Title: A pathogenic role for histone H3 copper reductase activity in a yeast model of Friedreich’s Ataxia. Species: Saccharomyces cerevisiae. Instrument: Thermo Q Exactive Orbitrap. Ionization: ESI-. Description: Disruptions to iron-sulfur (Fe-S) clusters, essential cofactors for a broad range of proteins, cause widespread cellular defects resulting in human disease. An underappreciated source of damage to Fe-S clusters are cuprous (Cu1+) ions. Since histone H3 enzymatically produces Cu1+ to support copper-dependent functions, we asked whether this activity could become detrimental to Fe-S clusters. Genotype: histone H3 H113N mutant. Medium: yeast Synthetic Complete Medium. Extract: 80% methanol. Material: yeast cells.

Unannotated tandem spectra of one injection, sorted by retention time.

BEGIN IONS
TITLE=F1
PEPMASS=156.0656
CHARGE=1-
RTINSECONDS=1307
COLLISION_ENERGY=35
74.9926 144
78.9577 64
90.9701 787
113.0597 92
114.0549 48
156.0656 999
END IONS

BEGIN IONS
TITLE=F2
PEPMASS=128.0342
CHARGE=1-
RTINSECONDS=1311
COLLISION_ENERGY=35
68.9944 10
82.0285 31
84.0441 6
100.0759 6
128.0341 999
END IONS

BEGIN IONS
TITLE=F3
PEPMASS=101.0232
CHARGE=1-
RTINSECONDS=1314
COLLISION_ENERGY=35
56.9945 999
57.0333 115
60.9918 623
71.0127 93
73.0281 85
101.0232 388
END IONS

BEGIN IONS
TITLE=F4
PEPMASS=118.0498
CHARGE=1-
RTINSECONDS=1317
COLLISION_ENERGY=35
72.0078 962
74.0234 999
78.9577 68
100.9246 51
118.0497 470
END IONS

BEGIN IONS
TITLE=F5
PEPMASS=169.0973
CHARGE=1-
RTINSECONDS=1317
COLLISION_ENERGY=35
53.0064 27
57.0621 26
71.0125 84
75.8969 31
94.9918 82
105.9919 36
150.9376 41
160.0450 36
169.0974 999
END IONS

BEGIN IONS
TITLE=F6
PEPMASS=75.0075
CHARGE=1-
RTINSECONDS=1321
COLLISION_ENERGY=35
72.9917 50
73.4549 11
75.0075 999
END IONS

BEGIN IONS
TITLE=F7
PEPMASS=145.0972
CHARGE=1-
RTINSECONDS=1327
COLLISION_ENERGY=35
56.9945 41
74.0235 17
84.0442 15
101.0596 12
101.0707 44
102.0548 123
127.0502 20
128.0341 83
128.0715 7
145.0972 999
END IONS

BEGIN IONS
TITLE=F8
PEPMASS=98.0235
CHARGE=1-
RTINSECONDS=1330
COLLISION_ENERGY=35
60.9918 7
68.9944 14
70.0286 39
98.0235 999
END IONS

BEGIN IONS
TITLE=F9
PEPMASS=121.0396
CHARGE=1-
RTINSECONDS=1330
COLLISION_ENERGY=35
94.0286 96
94.9918 999
121.0395 234
END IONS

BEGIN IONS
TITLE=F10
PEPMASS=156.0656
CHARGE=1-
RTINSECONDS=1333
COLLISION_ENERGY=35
74.9925 151
78.9576 62
90.9702 926
113.0597 76
156.0658 999
END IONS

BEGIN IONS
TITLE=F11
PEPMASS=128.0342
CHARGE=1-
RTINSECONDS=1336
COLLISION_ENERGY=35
58.9926 11
68.9942 6
82.0287 23
84.0442 8
128.0341 999
END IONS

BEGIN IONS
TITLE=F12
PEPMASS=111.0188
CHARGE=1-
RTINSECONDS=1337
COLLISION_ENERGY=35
55.9862 28
67.0289 69
68.0129 89
111.0189 999
END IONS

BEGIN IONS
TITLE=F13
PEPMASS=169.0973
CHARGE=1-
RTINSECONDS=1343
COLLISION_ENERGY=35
52.0798 25
58.0286 36
71.0126 67
94.9919 81
125.0949 36
146.1862 29
169.0972 999
END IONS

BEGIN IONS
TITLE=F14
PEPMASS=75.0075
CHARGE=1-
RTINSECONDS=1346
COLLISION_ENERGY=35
62.5872 15
64.8264 11
70.4947 12
72.9918 53
75.0074 999
END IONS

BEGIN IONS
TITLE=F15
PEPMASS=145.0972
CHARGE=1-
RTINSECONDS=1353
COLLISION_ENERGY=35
56.9945 28
74.0235 14
83.0489 8
84.0442 8
101.0595 8
101.0707 34
102.0548 84
127.0500 13
128.0341 54
145.0971 999
END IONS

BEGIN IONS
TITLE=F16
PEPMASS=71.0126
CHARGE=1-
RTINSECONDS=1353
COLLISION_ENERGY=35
50.2506 71
71.0126 999
END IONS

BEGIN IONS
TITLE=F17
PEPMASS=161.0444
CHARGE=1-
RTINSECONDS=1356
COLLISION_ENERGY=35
56.9946 93
72.0078 365
96.9653 551
121.0397 105
121.0511 161
122.9668 162
136.0502 108
147.0442 999
END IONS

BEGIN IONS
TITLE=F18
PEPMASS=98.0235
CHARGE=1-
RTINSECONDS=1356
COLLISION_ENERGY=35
60.9918 10
68.9946 8
70.0286 34
98.0235 999
END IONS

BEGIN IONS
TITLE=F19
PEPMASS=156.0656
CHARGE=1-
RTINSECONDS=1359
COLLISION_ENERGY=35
74.9926 115
78.9576 78
90.9701 982
113.0595 57
156.0656 999
END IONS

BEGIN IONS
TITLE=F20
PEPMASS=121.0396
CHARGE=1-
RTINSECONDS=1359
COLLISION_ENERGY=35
93.0332 63
94.0286 127
94.9918 999
121.0394 266
END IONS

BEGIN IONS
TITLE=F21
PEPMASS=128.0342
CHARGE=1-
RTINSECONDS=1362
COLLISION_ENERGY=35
58.9924 7
68.9944 7
82.0287 34
84.0441 11
128.0341 999
END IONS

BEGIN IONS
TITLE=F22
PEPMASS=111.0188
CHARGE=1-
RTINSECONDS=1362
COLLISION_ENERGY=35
52.9004 34
68.0129 126
83.0125 59
111.0189 999
END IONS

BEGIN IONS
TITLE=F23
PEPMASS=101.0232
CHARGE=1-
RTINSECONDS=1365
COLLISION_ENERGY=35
56.9945 999
57.0334 80
60.9918 624
71.0127 88
73.0281 85
101.0232 432
END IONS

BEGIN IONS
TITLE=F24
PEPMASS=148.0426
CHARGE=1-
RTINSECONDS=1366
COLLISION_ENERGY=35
62.9931 116
74.9926 999
111.0545 146
116.9208 149
122.0348 325
END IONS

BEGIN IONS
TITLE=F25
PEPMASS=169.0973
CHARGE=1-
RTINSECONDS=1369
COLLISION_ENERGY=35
71.0125 91
98.0233 49
125.0713 52
125.0959 59
140.0709 39
142.1217 36
150.9359 41
169.0972 999
END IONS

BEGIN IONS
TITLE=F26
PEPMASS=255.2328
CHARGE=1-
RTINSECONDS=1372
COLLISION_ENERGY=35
236.9084 7
255.2327 999
END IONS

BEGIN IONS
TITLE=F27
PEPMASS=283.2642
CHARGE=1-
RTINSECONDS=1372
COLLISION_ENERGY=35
283.1461 8
283.1968 7
283.2642 999
283.3161 14
END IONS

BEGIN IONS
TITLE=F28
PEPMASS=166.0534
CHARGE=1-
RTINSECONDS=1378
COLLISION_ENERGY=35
68.9942 92
71.0124 83
79.9558 65
81.9518 999
82.0282 70
END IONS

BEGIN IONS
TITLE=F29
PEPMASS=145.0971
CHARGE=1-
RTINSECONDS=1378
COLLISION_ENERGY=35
56.9945 37
74.0235 37
83.0489 12
84.0442 22
101.0707 76
102.0548 216
118.0399 12
127.0500 35
128.0341 138
145.0972 999
END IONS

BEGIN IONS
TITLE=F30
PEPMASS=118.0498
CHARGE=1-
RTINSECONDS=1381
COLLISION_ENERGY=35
72.0078 876
74.0234 999
118.0497 490
END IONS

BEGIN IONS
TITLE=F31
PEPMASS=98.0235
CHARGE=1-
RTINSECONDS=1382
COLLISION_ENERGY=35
68.9943 16
70.0285 42
98.0235 999
END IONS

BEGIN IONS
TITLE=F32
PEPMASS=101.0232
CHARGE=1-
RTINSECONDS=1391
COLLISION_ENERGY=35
56.9945 999
57.0333 106
59.0125 50
60.9918 596
71.0126 98
73.0282 74
99.0415 72
101.0232 428
END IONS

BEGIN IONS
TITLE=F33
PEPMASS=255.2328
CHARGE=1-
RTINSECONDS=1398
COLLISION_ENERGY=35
254.9185 11
255.1261 10
255.2328 999
255.2876 11
END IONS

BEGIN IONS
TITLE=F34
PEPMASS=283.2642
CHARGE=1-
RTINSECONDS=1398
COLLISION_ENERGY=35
283.1409 10
283.1962 6
283.2119 12
283.2642 999
283.3322 9
END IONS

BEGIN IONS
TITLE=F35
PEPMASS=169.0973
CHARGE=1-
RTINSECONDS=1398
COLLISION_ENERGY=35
56.0307 12
66.0337 15
68.0130 17
71.0124 69
98.0239 17
126.0909 28
128.0334 22
140.0702 36
169.0972 999
END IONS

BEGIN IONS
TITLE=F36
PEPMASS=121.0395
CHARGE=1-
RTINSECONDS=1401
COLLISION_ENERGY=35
71.0125 58
93.0333 160
93.0444 49
94.0288 213
94.9918 999
121.0396 325
END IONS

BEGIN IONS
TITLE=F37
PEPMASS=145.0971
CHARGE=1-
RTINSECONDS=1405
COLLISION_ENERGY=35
56.9946 32
74.0235 36
84.0442 27
100.9843 14
101.0596 19
101.0707 81
102.0548 351
127.0500 43
128.0342 222
145.0972 999
END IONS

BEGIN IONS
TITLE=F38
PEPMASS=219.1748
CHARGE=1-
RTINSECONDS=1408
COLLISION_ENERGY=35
102.1155 10
133.0648 34
147.0801 11
149.1392 11
160.0915 12
219.1751 999
END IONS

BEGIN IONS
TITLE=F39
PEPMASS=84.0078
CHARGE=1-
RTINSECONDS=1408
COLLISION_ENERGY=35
53.9808 999
54.1461 670
56.4567 756
60.6262 769
66.9476 706
67.6488 684
70.9597 733
71.7442 847
END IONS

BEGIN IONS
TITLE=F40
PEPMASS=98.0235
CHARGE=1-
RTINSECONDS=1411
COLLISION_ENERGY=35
60.9918 5
68.9944 17
70.0286 36
98.0235 999
END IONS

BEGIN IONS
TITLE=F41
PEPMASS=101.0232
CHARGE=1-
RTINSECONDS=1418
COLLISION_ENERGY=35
53.9065 41
57.0332 83
59.0126 628
59.0237 133
72.0078 888
74.0235 999
END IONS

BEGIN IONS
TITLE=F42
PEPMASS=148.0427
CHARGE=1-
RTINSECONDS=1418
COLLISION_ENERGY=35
65.9973 715
67.0290 999
96.9611 823
109.0392 781
137.9243 752
END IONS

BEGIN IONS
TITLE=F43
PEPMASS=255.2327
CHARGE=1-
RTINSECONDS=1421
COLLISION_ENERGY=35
166.0534 6
255.2329 999
END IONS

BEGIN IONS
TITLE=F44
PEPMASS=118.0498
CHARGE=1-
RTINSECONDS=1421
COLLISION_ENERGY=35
72.0078 895
74.0235 999
118.0498 441
END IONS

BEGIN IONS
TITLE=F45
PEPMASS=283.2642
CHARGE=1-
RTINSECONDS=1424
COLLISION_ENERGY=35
283.1357 10
283.1967 7
283.2137 7
283.2643 999
283.3186 8
283.3261 8
END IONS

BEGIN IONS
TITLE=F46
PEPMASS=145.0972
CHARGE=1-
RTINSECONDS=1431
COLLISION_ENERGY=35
56.9946 41
74.0235 29
83.0489 16
84.0442 21
101.0595 20
101.0708 71
102.0548 240
127.0499 35
128.0341 140
145.0972 999
END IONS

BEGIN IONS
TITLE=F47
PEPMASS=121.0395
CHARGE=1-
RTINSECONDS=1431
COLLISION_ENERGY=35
58.0183 83
66.0336 81
70.0800 84
71.0126 86
81.0433 82
83.0005 87
93.0333 340
94.0285 348
94.9918 999
121.0394 673
END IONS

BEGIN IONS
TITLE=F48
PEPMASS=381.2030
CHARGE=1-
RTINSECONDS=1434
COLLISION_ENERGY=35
87.0438 148
193.1349 42
237.1241 999
END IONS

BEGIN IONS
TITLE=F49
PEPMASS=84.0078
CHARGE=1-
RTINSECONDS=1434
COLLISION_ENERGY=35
53.3580 891
53.4456 802
58.4154 819
60.6121 889
71.2137 870
71.9411 825
82.0286 999
END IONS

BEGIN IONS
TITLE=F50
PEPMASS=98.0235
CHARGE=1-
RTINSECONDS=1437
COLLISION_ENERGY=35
60.9918 7
68.9944 19
70.0286 37
98.0235 999
END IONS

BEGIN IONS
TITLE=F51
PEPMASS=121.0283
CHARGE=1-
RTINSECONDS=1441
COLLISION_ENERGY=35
71.0127 25
82.0174 26
93.0332 99
94.0285 56
94.9917 181
116.9334 23
121.0283 999
END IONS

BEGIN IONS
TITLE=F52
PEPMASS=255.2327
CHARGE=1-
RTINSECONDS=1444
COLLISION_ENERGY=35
255.2328 999
255.3378 11
END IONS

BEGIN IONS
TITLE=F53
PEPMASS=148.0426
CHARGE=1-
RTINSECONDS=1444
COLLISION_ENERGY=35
57.0014 607
67.8499 563
76.8211 599
78.8431 663
110.4459 558
113.4099 675
120.1382 725
121.0283 999
123.6884 615
145.3819 669
END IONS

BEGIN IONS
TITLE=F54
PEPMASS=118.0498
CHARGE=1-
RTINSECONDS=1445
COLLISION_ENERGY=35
72.0078 964
74.0235 999
118.0498 464
END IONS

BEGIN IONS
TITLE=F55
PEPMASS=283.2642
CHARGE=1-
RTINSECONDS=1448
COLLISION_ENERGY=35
283.1417 9
283.2011 8
283.2115 8
283.2642 999
END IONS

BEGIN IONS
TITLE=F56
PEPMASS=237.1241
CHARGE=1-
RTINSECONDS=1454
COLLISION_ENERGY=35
166.0534 999
193.1339 94
237.1242 710
END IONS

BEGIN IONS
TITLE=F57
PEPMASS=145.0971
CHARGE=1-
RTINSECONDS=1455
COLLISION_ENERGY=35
56.9945 32
74.0234 33
83.0490 17
87.0075 15
101.0595 21
101.0707 74
102.0548 183
127.0502 37
128.0341 118
145.0972 999
END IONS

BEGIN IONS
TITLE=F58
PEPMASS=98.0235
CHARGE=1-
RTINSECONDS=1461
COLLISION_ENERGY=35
59.0126 16
68.9946 17
70.0286 38
98.0235 999
END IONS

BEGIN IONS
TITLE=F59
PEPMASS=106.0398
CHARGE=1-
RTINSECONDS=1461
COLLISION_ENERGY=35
64.0179 86
65.0132 139
69.0878 65
72.9803 71
106.0397 999
END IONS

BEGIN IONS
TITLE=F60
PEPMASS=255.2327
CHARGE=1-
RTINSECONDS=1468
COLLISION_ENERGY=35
168.0489 7
255.2328 999
END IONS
